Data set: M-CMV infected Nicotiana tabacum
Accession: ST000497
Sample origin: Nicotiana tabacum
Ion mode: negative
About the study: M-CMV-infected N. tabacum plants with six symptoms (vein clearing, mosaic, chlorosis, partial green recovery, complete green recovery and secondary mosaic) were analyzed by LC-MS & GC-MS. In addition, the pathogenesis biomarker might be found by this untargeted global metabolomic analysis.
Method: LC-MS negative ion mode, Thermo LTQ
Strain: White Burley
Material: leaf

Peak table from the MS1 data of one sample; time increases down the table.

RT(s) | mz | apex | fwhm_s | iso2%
334 | 747.6 | 6.8e3 | 7 | -
334 | 302.3 | 6.6e3 | 2 | -
334 | 741.7 | 6.3e3 | 3 | -
334 | 846.7 | 4.6e3 | 3 | -
334 | 303.4 | 4.5e3 | 2 | -
334 | 758.5 | 4.3e3 | 3 | -
334 | 615.6 | 4.2e3 | 2 | -
334 | 395.6 | 4.0e3 | 4 | -
334 | 779.6 | 3.9e3 | 3 | -
334 | 789.1 | 3.7e3 | 3 | -
334 | 425.5 | 3.5e3 | 7 | -
334 | 900.8 | 3.2e3 | 6 | -
334 | 249.3 | 3.1e3 | 9 | -
334 | 862.5 | 2.8e3 | 5 | -
334 | 852.9 | 1.8e3 | 6 | -
334 | 617.7 | 1.6e3 | 4 | -
334 | 89.9 | 1.6e3 | 2 | -
334 | 200.2 | 1.5e3 | 3 | -
334 | 958.7 | 1.0e3 | 4 | -
334 | 601.2 | 6.4e3 | 1 | -
334 | 588.4 | 3.9e3 | 4 | -
334 | 421.6 | 3.0e3 | 2 | -
334 | 803.6 | 2.9e3 | 8 | -
334 | 181.2 | 2.8e3 | 6 | -
334 | 890.3 | 2.3e3 | 5 | -
334 | 658.7 | 2.2e3 | 5 | -
334 | 296.7 | 2.2e3 | 5 | -
334 | 806.8 | 1.9e3 | 8 | -
335 | 830.1 | 6.8e3 | 6 | -
335 | 818.6 | 6.5e3 | 4 | -
335 | 885.5 | 6.5e3 | 3 | -
335 | 701.4 | 6.1e3 | 2 | -
335 | 901.4 | 5.0e3 | 3 | -
335 | 845.7 | 3.7e3 | 7 | -
335 | 889.0 | 2.6e3 | 9 | -
335 | 807.7 | 2.4e3 | 5 | -
335 | 603.3 | 1.5e3 | 3 | -
335 | 847.7 | 3.5e3 | 3 | -
335 | 380.4 | 2.4e3 | 2 | -
335 | 110.9 | 2.1e3 | 3 | -
